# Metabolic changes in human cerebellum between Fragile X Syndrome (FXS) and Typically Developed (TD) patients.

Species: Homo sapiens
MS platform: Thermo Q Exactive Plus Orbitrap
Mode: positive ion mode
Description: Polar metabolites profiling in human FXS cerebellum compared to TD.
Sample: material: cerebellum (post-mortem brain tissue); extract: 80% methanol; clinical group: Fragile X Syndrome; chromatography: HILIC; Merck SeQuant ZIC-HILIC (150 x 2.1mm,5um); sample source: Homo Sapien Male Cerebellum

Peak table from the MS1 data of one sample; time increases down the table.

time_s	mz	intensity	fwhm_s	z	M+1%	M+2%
267	223.108	2.5e4	10	-	-	-
267	153.102	2.2e4	7	-	-	-
267	201.160	2.2e4	9	-	-	-
267	200.165	2.2e4	15	-	-	-
267	153.091	1.9e4	10	-	-	-
267	165.139	1.6e4	9	-	-	-
268	134.081	2.8e4	6	-	-	-
268	258.074	2.5e4	9	-	-	-
268	418.379	2.3e4	25	-	-	-
268	126.066	2.2e4	23	-	-	-
268	195.113	2.0e4	10	-	-	-
268	151.087	1.8e4	12	-	-	-
270	137.059	9.9e4	13	-	-	-
270	136.056	3.8e4	9	-	-	-
270	220.107	3.4e4	15	-	-	-
270	90.055	2.7e4	29	-	-	-
270	198.185	2.0e4	15	-	-	-
271	215.139	1.1e5	34	-	-	-
271	184.097	5.5e4	19	-	-	-
271	310.176	5.2e4	20	-	-	-
271	182.009	3.4e4	78	-	-	-
271	167.107	2.7e4	73	-	-	-
273	115.087	7.1e4	15	-	-	-
273	460.239	6.7e4	22	-	-	-
273	144.066	5.7e4	17	-	-	-
273	344.227	3.1e4	25	-	-	-
273	300.202	2.9e4	48	-	-	-
273	142.142	2.8e4	47	-	-	-
273	131.082	2.2e4	15	-	-	-
274	128.954	7.5e4	129	-	-	-
274	129.066	2.6e4	32	-	-	-
274	284.171	2.5e4	9	-	-	-
274	87.056	2.1e4	22	-	-	-
276	114.079	1.4e5	15	-	-	-
276	114.056	8.9e4	10	-	-	-
276	532.384	7.0e4	105	-	-	-
276	245.149	3.5e4	45	-	-	-
276	171.142	2.9e4	16	-	-	-
276	212.033	2.5e4	20	-	-	-
276	152.071	2.1e4	12	-	-	-
277	119.086	1.5e5	31	-	-	-
277	215.158	6.1e4	25	-	-	-
277	86.072	4.6e4	12	-	-	-
277	175.131	3.8e4	177	-	-	-
277	258.170	3.5e4	23	-	-	-
277	168.102	2.5e4	15	-	-	-
277	187.131	2.4e4	28	-	-	-
277	155.047	2.2e4	51	-	-	-
277	171.186	2.2e4	19	-	-	-
277	201.976	2.1e4	13	-	-	-
278	166.072	1.7e5	22	-	-	-
278	249.107	7.2e4	7	-	-	-
278	124.087	5.5e4	23	-	-	-
278	79.042	4.0e4	131	-	-	-
278	158.030	3.5e4	10	-	-	-
278	162.907	3.1e4	38	-	-	-
278	211.169	2.8e4	16	-	-	-
278	87.045	2.5e4	20	-	-	-
278	156.988	2.5e4	17	-	-	-
278	233.113	2.3e4	7	-	-	-
280	152.022	1.7e5	15	-	-	-
280	228.122	1.1e5	10	-	-	-
280	235.973	4.7e4	10	-	-	-
280	229.013	4.1e4	6	-	-	-
280	536.165	3.8e4	54	-	-	-
280	423.183	2.6e4	16	-	-	-
280	100.051	2.1e4	16	-	-	-
281	114.058	8.1e4	9	-	-	-
281	155.093	4.8e4	10	-	-	-
281	186.222	2.4e4	23	-	-	-
283	114.091	2.2e5	7	-	-	-
283	684.201	2.9e4	16	-	-	-
283	265.104	2.6e4	80	-	-	-
284	166.077	6.4e4	12	-	-	-
284	278.248	3.5e4	17	-	-	-
284	89.073	2.7e4	149	-	-	-
284	209.154	2.3e4	16	-	-	-
284	84.045	1.7e4	16	-	-	-
286	171.076	6.8e4	17	-	-	-
286	134.081	4.6e4	10	-	-	-
286	219.142	4.3e4	19	-	-	-
286	577.413	3.7e4	92	-	-	-
286	200.165	2.5e4	20	-	-	-
286	201.160	2.4e4	13	-	-	-
286	133.101	2.3e4	16	-	-	-
286	182.009	2.2e4	15	-	-	-
286	156.994	2.2e4	10	-	-	-
286	83.050	2.2e4	19	-	-	-
286	97.040	2.2e4	12	-	-	-
286	210.134	1.8e4	12	-	-	-
287	86.061	1.9e5	16	-	-	-
287	212.085	7.9e4	28	-	-	-
287	207.113	4.4e4	12	-	-	-
287	304.175	4.2e4	79	-	-	-
287	200.013	4.1e4	60	-	-	-
287	128.071	3.4e4	174	-	-	-
287	143.118	3.1e4	45	-	-	-
287	120.102	2.5e4	12	-	-	-
287	231.134	2.4e4	94	-	-	-
287	181.014	2.1e4	15	-	-	-
289	143.082	1.9e5	12	-	-	-
289	118.065	1.9e5	13	-	-	-
289	131.049	1.1e5	12	-	-	-
289	298.114	1.0e5	16	-	-	-
289	304.059	9.8e4	13	-	-	-
289	212.106	8.0e4	108	-	-	-
289	219.033	6.9e4	12	-	-	-
289	144.081	6.9e4	15	-	-	-
289	445.165	5.5e4	9	-	-	-
289	215.094	5.4e4	15	-	-	-
289	236.073	4.8e4	22	-	-	-
289	167.084	4.6e4	13	-	-	-
289	237.164	4.2e4	22	-	-	-
289	131.997	3.6e4	116	-	-	-
289	226.024	3.4e4	9	-	-	-
289	380.336	3.1e4	61	-	-	-
289	212.109	3.0e4	31	-	-	-
289	610.183	2.8e4	35	-	-	-
289	110.060	2.7e4	70	-	-	-
289	151.087	2.3e4	7	-	-	-
289	192.102	2.1e4	12	-	-	-
289	185.128	1.9e4	10	-	-	-
290	125.071	2.2e5	15	-	-	-
290	149.060	1.2e5	13	-	-	-
290	210.050	1.0e5	12	-	-	-
290	107.049	7.0e4	16	-	-	-
290	255.145	6.4e4	15	-	-	-
290	178.006	5.2e4	13	-	-	-
290	263.032	4.5e4	10	-	-	-
290	306.054	4.4e4	19	-	-	-
290	104.058	4.3e4	10	-	-	-
290	209.069	4.2e4	10	-	-	-
290	300.195	4.0e4	9	-	-	-
290	141.983	3.7e4	85	-	-	-
290	285.200	3.6e4	19	-	-	-
290	146.165	3.3e4	15	-	-	-
290	409.067	2.8e4	6	-	-	-
290	208.133	2.6e4	57	-	-	-
290	142.142	2.1e4	19	-	-	-
292	241.154	1.5e5	25	1	18	-
292	212.087	8.1e4	9	-	-	-
292	190.086	7.5e4	12	-	-	-
292	193.095	5.7e4	12	-	-	-
292	230.158	4.1e4	15	-	-	-
292	91.095	3.9e4	17	-	-	-
292	171.142	2.8e4	12	-	-	-
292	212.128	2.6e4	12	-	-	-
292	108.045	2.5e4	7	-	-	-
292	121.078	2.2e4	10	-	-	-
292	173.165	2.0e4	10	-	-	-
293	75.100	2.4e5	7	-	-	-
293	259.049	1.5e5	15	-	-	-
293	416.212	1.3e5	20	1	16	-
293	74.098	9.9e4	9	-	-	-
293	175.108	7.6e4	25	-	-	-
293	241.180	4.0e4	94	-	-	-
293	180.032	3.4e4	10	-	-	-
293	73.077	2.8e4	12	-	-	-
293	328.295	2.4e4	10	-	-	-
294	88.079	4.3e4	60	-	-	-
294	242.175	2.8e4	31	-	-	-
294	222.149	2.3e4	22	-	-	-
294	176.092	2.2e4	23	-	-	-
296	75.056	2.3e4	12	-	-	-
297	158.081	1.2e5	19	-	-	-
297	208.064	8.0e4	22	-	-	-
297	302.125	6.1e4	9	-	-	-
297	180.102	3.5e4	20	-	-	-
297	186.196	2.8e4	31	-	-	-
297	126.103	2.5e4	19	-	-	-
299	113.112	4.2e4	26	-	-	-
299	129.066	3.4e4	19	-	-	-
299	536.164	3.0e4	9	-	-	-
300	126.066	5.5e4	10	-	-	-
300	182.111	5.3e4	13	-	-	-
300	138.054	5.0e4	10	-	-	-
300	157.984	3.3e4	66	-	-	-
302	124.087	5.9e4	26	-	-	-
302	186.185	5.1e4	25	-	-	-
302	160.097	4.1e4	101	-	-	-
302	211.200	3.9e4	35	-	-	-
302	515.412	3.1e4	16	-	-	-
302	276.180	2.8e4	17	-	-	-
302	97.040	2.3e4	17	-	-	-
303	224.114	1.4e5	17	-	-	-
303	236.150	7.4e4	19	-	-	-
303	152.071	7.2e4	19	-	-	-
303	117.139	5.7e4	17	-	-	-
303	130.106	4.7e4	45	-	-	-
303	175.999	3.9e4	20	-	-	-
303	276.016	3.8e4	12	-	-	-
303	117.066	3.6e4	54	-	-	-
303	202.992	3.2e4	7	-	-	-
303	120.102	3.2e4	38	-	-	-
305	181.010	2.0e5	16	-	-	-
305	225.146	1.8e5	19	-	-	-
305	160.025	1.2e5	6	-	-	-
305	240.109	7.7e4	17	-	-	-
305	115.954	6.9e4	219	-	-	-
305	200.128	5.6e4	32	-	-	-
305	242.067	5.2e4	13	-	-	-
305	126.128	4.4e4	17	-	-	-
305	161.111	4.2e4	22	-	-	-
305	140.107	3.7e4	35	-	-	-
306	119.035	2.3e5	13	-	-	-
306	137.034	1.6e5	16	-	-	-
306	311.040	1.3e5	16	-	-	-
306	283.140	1.2e5	19	-	-	-
306	200.201	3.7e4	102	-	-	-
306	231.111	3.6e4	70	-	-	-
306	202.144	3.2e4	17	-	-	-
306	97.027	2.9e4	12	-	-	-
306	100.040	2.4e4	26	-	-	-
308	137.029	2.2e5	16	-	-	-
308	136.994	1.8e5	19	-	-	-
308	169.097	1.6e5	17	-	-	-
308	137.056	1.6e5	14	-	-	-
308	275.018	9.0e4	13	-	-	-
308	94.040	7.4e4	16	-	-	-
308	129.055	6.6e4	26	-	-	-
308	196.983	6.3e4	14	-	-	-
308	370.115	5.0e4	10	-	-	-
308	488.358	4.1e4	44	-	-	-
308	96.064	3.8e4	80	-	-	-
308	172.112	3.7e4	48	-	-	-
308	106.053	3.5e4	297	-	-	-
308	219.174	2.9e4	31	-	-	-
308	237.196	2.6e4	41	-	-	-
309	183.101	2.0e5	16	-	-	-
309	251.992	1.2e5	16	-	-	-
309	577.413	3.8e4	16	-	-	-
309	182.117	2.7e4	13	-	-	-
310	177.000	2.0e5	19	-	-	-
310	200.054	1.8e5	19	-	-	-
310	205.118	8.1e4	26	-	-	-
310	258.953	4.0e4	17	-	-	-
310	287.081	3.3e4	64	-	-	-
310	140.082	2.9e4	35	-	-	-
310	214.180	2.8e4	41	-	-	-
312	481.132	1.3e5	19	-	-	-
312	129.139	9.2e4	29	-	-	-
313	290.269	2.8e4	48	-	-	-
313	89.073	2.6e4	12	-	-	-
313	136.112	2.5e4	15	-	-	-
315	372.186	2.0e5	15	-	-	-
315	192.066	5.6e4	12	-	-	-
315	246.145	5.1e4	35	-	-	-
315	156.007	3.7e4	16	-	-	-
315	228.269	3.1e4	80	-	-	-
315	255.145	2.7e4	9	-	-	-
315	401.249	2.6e4	9	-	-	-
315	212.080	2.2e4	15	-	-	-
315	118.069	2.0e4	13	-	-	-
316	209.092	2.1e5	12	1	11	-
316	258.120	8.3e4	12	-	-	-
316	121.072	4.7e4	7	-	-	-
316	114.980	3.7e4	12	-	-	-
316	312.362	2.8e4	31	-	-	-
316	141.102	2.2e4	18	-	-	-
316	147.065	2.2e4	16	-	-	-
318	139.087	2.8e4	15	-	-	-
319	270.074	2.1e5	15	-	-	-
319	272.070	8.2e4	12	-	-	-
319	185.048	7.2e4	13	-	-	-
319	176.066	6.2e4	12	-	-	-
319	215.154	3.7e4	12	-	-	-
319	127.123	3.6e4	63	-	-	-
319	143.118	3.4e4	12	-	-	-
319	246.075	3.3e4	16	-	-	-
319	271.072	2.8e4	12	-	-	-
321	118.123	2.3e5	99	-	-	-
321	173.129	6.9e4	15	-	-	-
321	319.116	5.8e4	10	-	-	-
321	341.098	5.3e4	12	-	-	-
321	193.095	3.8e4	15	-	-	-
321	321.112	2.6e4	7	-	-	-
321	200.165	2.5e4	10	-	-	-
321	121.040	2.5e4	6	-	-	-
321	265.104	2.4e4	13	-	-	-
322	228.098	1.7e5	15	-	-	-
322	132.109	3.9e4	10	-	-	-
322	209.069	3.6e4	13	-	-	-
322	300.195	3.2e4	22	-	-	-
322	468.389	2.7e4	48	-	-	-
322	132.090	2.3e4	13	-	-	-
322	126.066	2.3e4	15	-	-	-
322	185.128	2.1e4	9	-	-	-
322	170.129	1.8e4	10	-	-	-
324	243.170	5.8e4	13	-	-	-
324	174.076	5.0e4	19	-	-	-
324	259.104	4.2e4	13	-	-	-
324	205.086	3.9e4	51	-	-	-
324	234.185	3.0e4	155	-	-	-
324	107.967	2.7e4	16	-	-	-
324	100.040	2.5e4	15	-	-	-
324	268.104	2.2e4	13	-	-	-
325	212.105	6.7e4	15	-	-	-
325	246.108	5.9e4	20	-	-	-
325	74.099	4.1e4	15	-	-	-
325	88.079	3.9e4	28	-	-	-
325	88.079	3.9e4	20	-	-	-
325	269.041	2.0e4	7	-	-	-
325	392.287	2.0e4	16	-	-	-
326	124.087	4.9e4	19	-	-	-
326	134.081	2.8e4	20	-	-	-
328	212.109	3.5e4	20	-	-	-
328	201.976	2.8e4	9	-	-	-
328	162.983	2.5e4	15	-	-	-
328	160.901	2.3e4	10	-	-	-
328	536.165	2.2e4	9	-	-	-
328	198.128	1.8e4	16	-	-	-
328	171.186	1.7e4	12	-	-	-
329	162.076	1.7e5	15	-	-	-
329	663.453	4.3e4	61	-	-	-
329	212.082	3.2e4	12	-	-	-
329	188.092	2.9e4	18	-	-	-
329	221.074	2.9e4	33	-	-	-
329	117.066	2.6e4	18	-	-	-
329	173.165	2.3e4	19	-	-	-
331	168.069	1.1e5	15	-	-	-
331	204.113	5.1e4	10	-	-	-
331	98.072	3.7e4	35	-	-	-
331	136.087	3.5e4	86	-	-	-
331	89.060	3.3e4	6	-	-	-
331	264.085	2.7e4	18	-	-	-
332	76.076	2.1e5	15	-	-	-
332	84.045	1.6e5	17	-	-	-
332	119.086	1.4e5	35	-	-	-
332	204.132	5.5e4	12	-	-	-
332	200.237	2.7e4	25	-	-	-
332	212.128	2.6e4	19	-	-	-
332	125.082	2.5e4	25	-	-	-
334	202.071	1.5e5	15	-	-	-
334	85.029	6.5e4	15	-	-	-
334	112.051	4.8e4	13	-	-	-
334	302.218	3.2e4	10	-	-	-
334	336.311	2.8e4	16	-	-	-
334	200.201	2.8e4	73	-	-	-
334	211.200	2.8e4	20	-	-	-
334	418.379	2.4e4	9	-	-	-
334	300.202	2.3e4	19	-	-	-
334	256.916	2.0e4	10	-	-	-
335	198.087	2.2e5	16	-	-	-
335	230.248	4.3e4	82	-	-	-
335	173.092	4.1e4	17	-	-	-
335	110.035	4.1e4	15	-	-	-
335	369.428	4.0e4	45	-	-	-
335	147.076	3.4e4	17	-	-	-
335	340.393	2.7e4	29	-	-	-
335	368.192	2.2e4	9	-	-	-
337	137.041	8.4e4	10	-	-	-
337	430.389	4.5e4	105	-	-	-
337	74.095	4.5e4	38	-	-	-
337	709.515	4.2e4	58	-	-	-
337	142.086	4.0e4	111	-	-	-
337	274.274	3.7e4	58	-	-	-
337	154.086	3.5e4	156	-	-	-
337	168.150	3.1e4	32	-	-	-
337	115.095	2.7e4	77	-	-	-
337	143.118	2.6e4	23	-	-	-
337	600.467	1.8e4	13	-	-	-
338	357.188	2.2e5	19	-	-	-
338	257.053	1.1e5	15	-	-	-
338	130.086	1.0e5	22	-	-	-
338	134.081	5.1e4	26	-	-	-
338	220.095	3.7e4	17	-	-	-
338	170.118	3.6e4	86	-	-	-
338	176.092	3.0e4	29	-	-	-
338	145.170	2.7e4	31	-	-	-
338	103.087	2.5e4	26	-	-	-
338	328.296	2.3e4	10	-	-	-
340	239.106	7.2e4	15	-	-	-
340	270.085	6.1e4	12	-	-	-
340	575.124	5.8e4	12	-	-	-
340	124.087	5.0e4	12	-	-	-
340	185.048	4.4e4	12	-	-	-
340	208.170	4.2e4	51	-	-	-
340	753.518	3.2e4	66	-	-	-
340	274.092	2.3e4	13	-	-	-
341	106.087	2.1e5	17	-	-	-
341	87.100	1.9e5	13	-	-	-
341	559.150	1.7e5	13	1	33	-
341	424.363	3.7e4	85	-	-	-
341	370.233	3.3e4	39	-	-	-
341	228.123	3.2e4	124	-	-	-
341	190.050	2.8e4	31	-	-	-
341	159.986	2.6e4	15	-	-	-
341	73.077	2.1e4	35	-	-	-
342	138.043	1.8e5	17	-	-	-
342	137.040	9.7e4	20	-	-	-
342	332.096	7.2e4	15	-	-	-
342	443.152	6.1e4	7	-	-	-
342	118.102	3.8e4	9	-	-	-
342	127.073	3.8e4	53	-	-	-
342	206.083	3.7e4	7	-	-	-
342	358.191	2.9e4	13	-	-	-
342	110.060	2.9e4	91	-	-	-
342	89.060	2.6e4	10	-	-	-
342	140.107	2.5e4	12	-	-	-
342	257.113	2.5e4	13	-	-	-
